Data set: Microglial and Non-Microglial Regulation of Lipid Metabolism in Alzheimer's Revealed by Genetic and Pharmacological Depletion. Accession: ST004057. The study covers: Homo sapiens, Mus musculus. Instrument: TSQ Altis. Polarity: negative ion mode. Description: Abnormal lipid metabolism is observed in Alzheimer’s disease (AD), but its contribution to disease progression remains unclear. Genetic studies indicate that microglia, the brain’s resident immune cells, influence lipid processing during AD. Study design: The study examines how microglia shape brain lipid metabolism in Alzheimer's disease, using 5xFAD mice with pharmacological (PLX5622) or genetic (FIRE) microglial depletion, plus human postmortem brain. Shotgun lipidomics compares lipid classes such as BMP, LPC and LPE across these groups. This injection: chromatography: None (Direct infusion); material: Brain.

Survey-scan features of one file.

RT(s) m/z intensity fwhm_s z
2 692.3 2.0e4 4 -
2 943.4 5.0e4 9 -
3 696.4 1.8e4 5 -
3 698.4 1.5e4 14 -
4 674.3 2.9e4 3 -
4 635.3 1.2e4 5 -
4 627.7 9.8e3 2 -
5 623.4 5.0e3 3 -
6 956.5 4.4e4 17 -
6 981.5 4.1e4 18 -
6 736.3 3.0e4 8 -
6 666.3 1.4e4 3 -
6 626.6 1.1e4 6 -
6 632.0 1.1e4 8 -
6 627.3 7.6e3 10 -
7 829.7 3.4e4 11 -
7 733.4 7.8e3 4 -
8 995.4 3.1e4 6 -
8 636.2 2.7e4 5 -
8 639.2 2.6e4 2 -
8 633.3 2.6e4 6 -
8 636.8 2.3e4 4 1
8 638.3 2.1e4 6 -
8 640.1 1.8e4 6 -
8 642.3 1.5e4 5 -
8 644.2 1.4e4 4 -
8 705.9 7.6e3 6 -
8 653.5 6.0e3 3 -
9 671.8 1.6e4 2 -
9 690.7 1.2e4 4 -
9 661.3 1.2e4 9 -
10 681.6 2.5e4 11 -
10 736.7 2.1e4 5 -
10 696.0 1.3e4 9 -
10 655.3 1.8e4 3 -
10 651.5 1.5e4 8 -
11 614.4 2.0e4 5 -
11 638.6 8.5e3 10 -
12 698.9 1.4e4 6 -
12 615.9 1.4e4 5 -
